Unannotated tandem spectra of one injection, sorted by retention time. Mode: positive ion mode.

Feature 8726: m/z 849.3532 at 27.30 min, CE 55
{"peaks": [[786.116,1.000],[270.239,0.988],[549.618,0.952],[211.872,0.946],[552.188,0.908],[253.891,0.795],[63.998,0.743]]}

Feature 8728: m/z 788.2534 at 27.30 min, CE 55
{"peaks": [[285.537,1.000],[333.306,0.861],[251.934,0.849],[95.357,0.764],[187.124,0.716],[66.611,0.693],[62.322,0.666]]}

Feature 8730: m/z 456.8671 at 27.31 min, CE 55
{"peaks": [[158.191,1.000],[374.278,0.984],[152.964,0.953],[346.664,0.940]]}

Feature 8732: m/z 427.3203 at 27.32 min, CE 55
{"peaks": [[280.204,1.000],[149.515,0.911],[422.342,0.858],[205.500,0.836],[176.408,0.793],[64.052,0.767],[55.195,0.690]]}

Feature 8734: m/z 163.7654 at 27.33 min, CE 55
{"peaks": [[98.179,1.000],[63.783,0.937],[60.285,0.912],[107.743,0.899],[130.784,0.849],[121.123,0.840],[52.905,0.750],[51.526,0.739],[67.659,0.679]]}

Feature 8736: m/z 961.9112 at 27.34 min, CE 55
{"peaks": [[366.712,1.000],[142.836,0.997],[287.843,0.948],[245.127,0.888],[177.899,0.833]]}

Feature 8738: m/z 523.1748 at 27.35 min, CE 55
{"peaks": [[311.998,1.000],[262.713,0.976],[327.334,0.932],[50.941,0.663]]}

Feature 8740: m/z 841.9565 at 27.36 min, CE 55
{"peaks": [[657.709,1.000],[597.001,0.817],[426.284,0.761],[294.165,0.720]]}

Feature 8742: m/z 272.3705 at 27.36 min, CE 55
{"peaks": [[142.323,1.000],[98.852,0.865],[82.324,0.854],[93.808,0.848],[67.752,0.810],[91.064,0.786],[71.169,0.779],[71.110,0.752],[70.389,0.736]]}

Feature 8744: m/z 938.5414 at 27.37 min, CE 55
{"peaks": [[260.210,1.000],[202.255,0.999],[692.992,0.900],[319.190,0.881],[359.788,0.880],[69.061,0.834]]}

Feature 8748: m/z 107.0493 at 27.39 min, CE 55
{"peaks": [[57.129,1.000],[71.079,0.998],[90.803,0.991],[74.706,0.954],[60.547,0.940],[54.342,0.928],[82.299,0.918]]}

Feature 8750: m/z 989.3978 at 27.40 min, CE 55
{"peaks": [[903.313,1.000],[70.540,0.703]]}

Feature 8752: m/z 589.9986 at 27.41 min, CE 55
{"peaks": [[211.031,1.000],[243.767,0.918],[457.500,0.902],[527.372,0.840],[296.687,0.836],[228.208,0.783],[73.009,0.776],[59.961,0.644]]}

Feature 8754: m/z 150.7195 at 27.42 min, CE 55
{"peaks": [[133.301,1.000],[68.346,0.775],[51.170,0.735],[51.354,0.727],[57.745,0.713],[52.066,0.697],[51.641,0.675]]}

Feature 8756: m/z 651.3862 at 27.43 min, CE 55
{"peaks": [[450.016,1.000],[62.028,0.906],[625.953,0.903],[370.299,0.854],[273.912,0.801],[110.859,0.760]]}

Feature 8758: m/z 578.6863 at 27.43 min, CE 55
{"peaks": [[541.062,1.000],[438.324,0.942],[316.881,0.906],[402.986,0.831],[280.219,0.786]]}

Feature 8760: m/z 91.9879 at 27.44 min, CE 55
{"peaks": [[88.723,1.000],[79.847,0.929],[59.785,0.900],[67.756,0.866],[59.935,0.830],[54.179,0.772]]}

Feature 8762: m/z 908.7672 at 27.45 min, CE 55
{"peaks": [[697.613,1.000],[489.150,0.952],[342.687,0.942],[457.544,0.900],[83.979,0.887],[82.999,0.878],[321.245,0.877]]}

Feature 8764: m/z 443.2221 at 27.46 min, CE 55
{"peaks": [[101.975,1.000],[149.828,0.904],[76.052,0.829],[150.976,0.821],[67.967,0.810],[80.983,0.696]]}

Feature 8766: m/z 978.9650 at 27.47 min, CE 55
{"peaks": [[298.646,1.000],[78.588,0.882],[128.173,0.836],[175.776,0.831],[234.196,0.825],[132.300,0.808],[96.447,0.787],[75.416,0.782],[137.133,0.752],[94.735,0.679]]}

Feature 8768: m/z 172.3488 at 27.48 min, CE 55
{"peaks": [[117.507,1.000],[108.701,0.927],[150.818,0.863],[95.341,0.830],[113.577,0.775],[90.298,0.760],[58.552,0.740],[95.962,0.724],[79.598,0.705]]}

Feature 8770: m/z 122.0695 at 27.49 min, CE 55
{"peaks": [[103.784,1.000],[91.064,0.954],[55.589,0.771]]}

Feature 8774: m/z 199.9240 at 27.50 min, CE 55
{"peaks": [[106.424,1.000],[173.360,0.974],[61.720,0.901],[108.947,0.854],[165.306,0.831],[65.301,0.786],[50.521,0.716]]}

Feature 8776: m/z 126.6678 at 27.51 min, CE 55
{"peaks": [[79.037,1.000],[106.127,0.956],[71.512,0.851],[60.873,0.757]]}

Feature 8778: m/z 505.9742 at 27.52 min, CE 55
{"peaks": [[430.025,1.000],[115.311,0.999],[313.233,0.922],[184.561,0.905],[57.971,0.838],[186.348,0.829],[182.710,0.806],[125.826,0.787],[110.577,0.786],[64.102,0.729]]}

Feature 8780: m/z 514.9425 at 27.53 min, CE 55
{"peaks": [[221.191,1.000],[415.188,0.823],[334.230,0.795],[135.126,0.776],[52.965,0.558]]}

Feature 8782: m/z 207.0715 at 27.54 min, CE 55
{"peaks": [[120.008,1.000],[79.897,0.957],[94.821,0.912],[57.765,0.876],[51.368,0.838]]}

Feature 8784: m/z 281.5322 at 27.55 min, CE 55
{"peaks": [[232.810,1.000],[263.905,0.839],[78.344,0.831],[79.335,0.784],[90.695,0.782],[75.405,0.780],[63.762,0.748],[83.083,0.716],[50.223,0.650],[57.451,0.645]]}

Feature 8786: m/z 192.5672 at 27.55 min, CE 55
{"peaks": [[78.881,1.000],[82.743,0.975],[77.041,0.973],[63.761,0.900],[90.417,0.858],[87.500,0.834]]}

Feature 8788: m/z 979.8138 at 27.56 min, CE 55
{"peaks": [[812.920,1.000],[714.085,0.948],[360.370,0.868],[108.896,0.824]]}

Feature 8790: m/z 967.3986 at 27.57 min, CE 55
{"peaks": [[891.225,1.000],[813.954,0.943],[121.061,0.898],[184.962,0.893],[448.858,0.887],[84.081,0.794],[560.088,0.765]]}

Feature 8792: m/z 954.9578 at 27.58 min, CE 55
{"peaks": [[261.888,1.000],[729.722,0.986],[337.400,0.978],[415.409,0.913],[159.918,0.871],[116.076,0.856],[206.043,0.843],[116.972,0.770]]}

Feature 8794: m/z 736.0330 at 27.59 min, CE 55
{"peaks": [[344.922,1.000],[351.331,0.955],[77.028,0.871],[74.973,0.810],[63.885,0.805],[61.987,0.787]]}

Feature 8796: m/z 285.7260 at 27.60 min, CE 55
{"peaks": [[110.814,1.000],[80.895,0.968],[64.865,0.960],[77.015,0.926],[61.507,0.919],[64.431,0.902],[53.151,0.900]]}

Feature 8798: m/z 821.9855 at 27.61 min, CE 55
{"peaks": [[285.739,1.000],[787.038,0.907],[363.677,0.893],[161.866,0.868],[237.071,0.864],[176.135,0.859]]}

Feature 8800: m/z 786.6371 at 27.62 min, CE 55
{"peaks": [[644.620,1.000],[541.851,0.965],[125.105,0.962],[101.134,0.925],[89.075,0.868]]}

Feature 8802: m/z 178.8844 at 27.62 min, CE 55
{"peaks": [[149.040,1.000],[90.361,0.909],[58.422,0.902],[64.066,0.844],[53.631,0.840]]}

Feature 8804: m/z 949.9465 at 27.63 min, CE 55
{"peaks": [[388.382,1.000],[545.856,0.918],[81.431,0.909]]}

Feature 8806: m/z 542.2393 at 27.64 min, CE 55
{"peaks": [[235.813,1.000],[133.863,0.874],[63.042,0.733],[56.763,0.704]]}

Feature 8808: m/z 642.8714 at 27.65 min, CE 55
{"peaks": [[263.675,1.000],[59.234,0.913],[582.209,0.891],[135.756,0.852],[55.157,0.762],[53.922,0.714],[50.551,0.688]]}

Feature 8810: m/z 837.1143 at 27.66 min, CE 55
{"peaks": [[638.695,1.000],[207.975,0.892],[210.270,0.866]]}

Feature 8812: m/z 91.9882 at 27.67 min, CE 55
{"peaks": [[55.587,1.000],[52.441,0.872],[51.729,0.760]]}

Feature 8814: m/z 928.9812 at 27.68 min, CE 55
{"peaks": [[329.849,1.000],[422.475,0.959],[901.084,0.938],[114.086,0.897],[718.523,0.874],[616.932,0.863],[162.903,0.788],[96.025,0.764],[67.922,0.748]]}

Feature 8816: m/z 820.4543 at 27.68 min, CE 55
{"peaks": [[84.939,1.000],[448.698,0.961],[104.880,0.861],[404.757,0.850],[70.046,0.662]]}

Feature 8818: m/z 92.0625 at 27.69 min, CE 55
{"peaks": [[85.546,1.000],[64.639,0.851],[87.522,0.807],[56.356,0.756],[63.491,0.717]]}

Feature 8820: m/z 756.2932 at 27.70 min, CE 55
{"peaks": [[740.306,1.000],[125.070,0.737],[355.725,0.711],[53.030,0.694]]}

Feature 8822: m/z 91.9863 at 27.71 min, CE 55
{"peaks": [[63.351,1.000],[79.766,0.737],[66.615,0.713]]}

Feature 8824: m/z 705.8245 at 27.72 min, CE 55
{"peaks": [[440.937,1.000],[425.865,0.975],[245.017,0.861],[188.819,0.835],[121.962,0.757]]}

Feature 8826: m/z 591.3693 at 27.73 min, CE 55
{"peaks": [[178.850,1.000],[523.206,0.963],[139.039,0.947],[521.743,0.923],[97.928,0.883],[59.032,0.747]]}

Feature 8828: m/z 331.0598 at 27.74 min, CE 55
{"peaks": [[85.012,1.000],[182.588,0.959],[155.624,0.953],[120.710,0.874],[213.449,0.823],[161.936,0.801],[170.179,0.799],[64.480,0.796],[113.502,0.750]]}

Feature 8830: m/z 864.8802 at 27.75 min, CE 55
{"peaks": [[695.557,1.000],[136.913,0.853],[339.875,0.779],[108.926,0.769],[402.074,0.760],[358.395,0.743],[252.759,0.714],[165.935,0.696],[338.053,0.683],[68.068,0.664]]}

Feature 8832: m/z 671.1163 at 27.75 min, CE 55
{"peaks": [[385.031,1.000],[450.079,0.869],[278.721,0.822],[207.251,0.816]]}

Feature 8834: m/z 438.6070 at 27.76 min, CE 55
{"peaks": [[336.034,1.000],[216.205,0.900],[341.133,0.838],[230.008,0.775]]}

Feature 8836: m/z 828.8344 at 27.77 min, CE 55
{"peaks": [[520.132,1.000],[75.549,0.911],[132.738,0.836],[75.819,0.790],[59.204,0.785]]}

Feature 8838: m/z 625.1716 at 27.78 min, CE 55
{"peaks": [[158.530,1.000],[155.986,0.998],[182.987,0.831],[69.329,0.804],[181.881,0.799],[57.768,0.723],[69.490,0.722]]}

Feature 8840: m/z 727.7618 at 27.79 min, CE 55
{"peaks": [[108.935,1.000],[192.109,0.984],[103.715,0.971],[61.580,0.950],[129.685,0.940],[152.701,0.865],[75.705,0.773]]}

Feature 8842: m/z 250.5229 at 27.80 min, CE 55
{"peaks": [[226.417,1.000],[143.473,0.886],[174.269,0.882],[107.576,0.881],[230.497,0.873],[118.467,0.774],[50.441,0.729]]}

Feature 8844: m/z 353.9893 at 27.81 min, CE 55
{"peaks": [[331.073,1.000],[168.414,0.912],[217.642,0.895],[80.706,0.880],[234.332,0.856],[88.577,0.839],[71.353,0.807],[246.277,0.802],[50.379,0.699],[62.954,0.695]]}

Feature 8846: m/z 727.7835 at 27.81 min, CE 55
{"peaks": [[468.548,1.000],[427.316,0.876],[604.890,0.832],[166.797,0.821],[707.561,0.816],[91.983,0.656],[53.057,0.656]]}

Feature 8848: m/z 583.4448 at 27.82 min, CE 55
{"peaks": [[61.104,1.000],[71.281,0.976],[65.088,0.911],[84.336,0.889],[53.593,0.830],[57.251,0.830],[69.897,0.795],[118.542,0.794]]}

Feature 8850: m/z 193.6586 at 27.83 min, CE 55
{"peaks": [[83.930,1.000],[61.228,0.981],[191.490,0.938],[130.280,0.915],[128.101,0.824],[125.835,0.823],[141.509,0.789]]}

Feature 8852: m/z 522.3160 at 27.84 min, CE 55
{"peaks": [[110.223,1.000],[302.958,0.983],[494.872,0.963],[272.593,0.950],[89.291,0.933],[480.222,0.909],[64.654,0.889],[91.826,0.836]]}

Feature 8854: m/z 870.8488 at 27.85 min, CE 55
{"peaks": [[527.045,1.000],[681.037,0.874],[323.172,0.842],[280.695,0.828],[164.958,0.789]]}

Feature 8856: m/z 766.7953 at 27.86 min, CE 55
{"peaks": [[529.182,1.000],[262.722,0.915],[64.941,0.885],[155.919,0.854]]}

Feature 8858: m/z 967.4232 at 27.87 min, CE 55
{"peaks": [[927.298,1.000],[133.097,0.963],[243.838,0.929],[327.856,0.878],[93.052,0.839],[68.016,0.782]]}

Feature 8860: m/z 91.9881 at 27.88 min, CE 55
{"peaks": [[73.667,1.000],[73.398,0.986],[63.997,0.981],[74.502,0.974],[54.831,0.934],[55.446,0.906],[51.011,0.870]]}

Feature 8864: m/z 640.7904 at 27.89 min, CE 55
{"peaks": [[68.766,1.000],[109.615,0.988],[218.616,0.831],[236.418,0.816],[106.431,0.778],[58.547,0.768],[58.118,0.747],[52.404,0.730],[63.119,0.665]]}

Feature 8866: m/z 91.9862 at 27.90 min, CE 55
{"peaks": [[78.320,1.000],[68.683,0.987]]}

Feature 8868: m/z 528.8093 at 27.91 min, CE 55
{"peaks": [[311.596,1.000],[148.472,0.997],[120.295,0.991],[298.676,0.973],[54.978,0.964],[65.347,0.948],[196.460,0.895],[128.773,0.880],[139.333,0.865],[134.026,0.862]]}

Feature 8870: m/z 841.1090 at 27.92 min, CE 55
{"peaks": [[292.790,1.000],[643.971,0.988],[432.031,0.931],[72.930,0.755],[68.997,0.738]]}

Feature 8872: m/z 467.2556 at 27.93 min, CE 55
{"peaks": [[74.192,1.000],[82.369,0.974],[210.244,0.909],[121.171,0.904],[80.537,0.827],[52.239,0.724]]}

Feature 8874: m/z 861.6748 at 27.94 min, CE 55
{"peaks": [[741.237,1.000],[100.480,0.808],[247.610,0.784],[74.905,0.742],[78.431,0.649],[63.982,0.639],[68.104,0.633],[60.494,0.596]]}

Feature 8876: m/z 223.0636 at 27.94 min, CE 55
{"peaks": [[214.905,1.000],[73.134,0.844],[150.644,0.820],[76.459,0.808],[102.370,0.788],[57.779,0.765],[52.237,0.744],[51.317,0.734],[74.137,0.724],[54.720,0.718]]}

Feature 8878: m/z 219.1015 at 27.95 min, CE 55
{"peaks": [[103.784,1.000],[97.779,0.944],[87.337,0.941],[118.676,0.883],[132.399,0.832],[142.838,0.795]]}

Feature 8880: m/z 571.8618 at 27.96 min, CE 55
{"peaks": [[503.527,1.000],[117.680,0.987],[170.051,0.927],[69.753,0.834]]}

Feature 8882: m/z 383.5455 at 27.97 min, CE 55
{"peaks": [[92.581,1.000],[264.458,0.996],[110.304,0.986],[295.345,0.916],[168.779,0.903],[219.676,0.901],[69.394,0.887],[63.314,0.876],[57.584,0.863],[57.499,0.833]]}

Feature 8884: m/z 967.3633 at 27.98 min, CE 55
{"peaks": [[672.605,1.000],[110.521,0.868],[77.651,0.829],[68.073,0.820],[150.196,0.817],[82.376,0.791],[80.196,0.782]]}

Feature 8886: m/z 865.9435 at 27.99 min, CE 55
{"peaks": [[152.499,1.000],[389.304,0.986],[145.583,0.853],[320.846,0.836],[84.635,0.784],[73.022,0.746],[78.497,0.702],[72.243,0.676]]}

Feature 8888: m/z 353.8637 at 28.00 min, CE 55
{"peaks": [[203.065,1.000],[140.136,0.957],[57.953,0.956],[256.144,0.937],[72.992,0.890],[214.057,0.828]]}

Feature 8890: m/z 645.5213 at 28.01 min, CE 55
{"peaks": [[597.361,1.000],[125.019,0.820],[300.956,0.802],[103.123,0.741],[65.051,0.626]]}

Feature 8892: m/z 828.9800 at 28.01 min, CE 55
{"peaks": [[118.853,1.000],[314.823,0.989],[210.959,0.967],[360.983,0.950],[206.906,0.945],[252.861,0.895],[108.998,0.858],[270.242,0.849]]}

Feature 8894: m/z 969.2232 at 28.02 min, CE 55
{"peaks": [[637.540,1.000],[473.378,0.985],[166.521,0.926],[147.402,0.898]]}

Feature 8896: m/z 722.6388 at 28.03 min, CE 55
{"peaks": [[96.163,1.000],[83.842,0.993],[97.987,0.970],[96.192,0.949],[225.940,0.900],[52.799,0.870],[56.287,0.796],[54.998,0.772],[55.889,0.736]]}

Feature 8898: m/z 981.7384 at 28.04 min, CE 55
{"peaks": [[945.148,1.000],[504.008,0.952],[598.768,0.942],[875.815,0.937],[298.979,0.925],[759.169,0.921],[396.297,0.864],[951.292,0.864],[325.749,0.775]]}

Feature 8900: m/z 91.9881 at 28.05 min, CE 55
{"peaks": [[71.336,1.000],[56.772,0.933],[75.398,0.921],[67.147,0.874],[52.678,0.793]]}

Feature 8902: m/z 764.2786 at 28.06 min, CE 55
{"peaks": [[588.071,1.000],[417.772,0.845],[463.122,0.794],[417.826,0.791],[239.060,0.656],[755.734,0.646],[85.992,0.535]]}

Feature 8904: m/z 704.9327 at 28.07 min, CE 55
{"peaks": [[80.029,1.000],[552.298,0.976],[95.898,0.919],[113.025,0.912],[200.088,0.875],[96.119,0.857],[226.957,0.857],[158.923,0.828],[245.831,0.812],[87.033,0.765]]}

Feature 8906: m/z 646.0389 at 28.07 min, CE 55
{"peaks": [[193.477,1.000],[469.440,0.897],[129.313,0.893],[179.376,0.800],[84.255,0.773],[60.338,0.737],[74.156,0.716],[76.107,0.705]]}

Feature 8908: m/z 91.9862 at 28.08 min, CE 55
{"peaks": [[52.862,1.000]]}

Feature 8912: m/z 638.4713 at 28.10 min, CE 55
{"peaks": [[248.097,1.000],[102.827,0.850],[226.368,0.839],[132.548,0.809],[319.055,0.799],[77.657,0.781],[119.703,0.779],[118.506,0.755],[71.713,0.729],[67.421,0.717]]}

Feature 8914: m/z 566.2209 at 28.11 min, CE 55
{"peaks": [[118.867,1.000],[218.994,0.929],[116.066,0.841],[51.025,0.638]]}

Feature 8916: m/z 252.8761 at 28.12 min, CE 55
{"peaks": [[241.635,1.000],[169.575,0.886],[87.704,0.822],[130.609,0.809],[79.513,0.774],[74.533,0.767],[141.838,0.754],[68.960,0.748],[52.880,0.703],[63.127,0.680]]}

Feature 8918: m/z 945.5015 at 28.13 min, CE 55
{"peaks": [[712.448,1.000],[625.851,0.963],[415.885,0.956],[393.363,0.847],[134.860,0.825],[326.306,0.798],[225.757,0.785],[352.704,0.780]]}

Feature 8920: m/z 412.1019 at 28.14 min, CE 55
{"peaks": [[84.515,1.000],[54.084,0.951],[109.166,0.905],[86.654,0.826],[106.890,0.816]]}

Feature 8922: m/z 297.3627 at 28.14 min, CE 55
{"peaks": [[69.080,1.000],[69.793,0.931],[159.419,0.922],[117.933,0.920],[55.206,0.785]]}

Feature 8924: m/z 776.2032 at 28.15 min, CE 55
{"peaks": [[195.359,1.000],[356.983,0.987],[326.849,0.973],[73.546,0.898],[698.212,0.896],[94.214,0.870],[229.687,0.846],[54.326,0.828],[117.376,0.815],[59.668,0.737]]}

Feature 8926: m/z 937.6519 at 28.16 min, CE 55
{"peaks": [[733.726,1.000],[909.239,0.808],[408.161,0.787],[146.054,0.727]]}

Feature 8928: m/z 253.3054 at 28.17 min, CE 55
{"peaks": [[87.180,1.000],[74.941,0.773],[66.507,0.709],[74.050,0.698]]}

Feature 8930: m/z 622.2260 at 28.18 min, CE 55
{"peaks": [[162.695,1.000],[200.317,0.977],[83.455,0.927]]}

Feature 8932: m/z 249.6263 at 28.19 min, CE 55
{"peaks": [[60.347,1.000],[73.667,0.927],[78.652,0.897],[74.015,0.862],[170.801,0.839],[244.313,0.835],[102.023,0.817],[98.388,0.812],[104.789,0.784],[95.154,0.774]]}

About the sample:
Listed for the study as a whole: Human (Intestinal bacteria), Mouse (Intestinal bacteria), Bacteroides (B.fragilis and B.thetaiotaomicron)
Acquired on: Thermo Q-Exactive HF
Material: microbial cells
Method: Fmoc-derivatization-LC-HRMS
Time: 24 h
Treatment: 13C-labelled inulin tracer
Sample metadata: sample source: mouse feces
Dataset: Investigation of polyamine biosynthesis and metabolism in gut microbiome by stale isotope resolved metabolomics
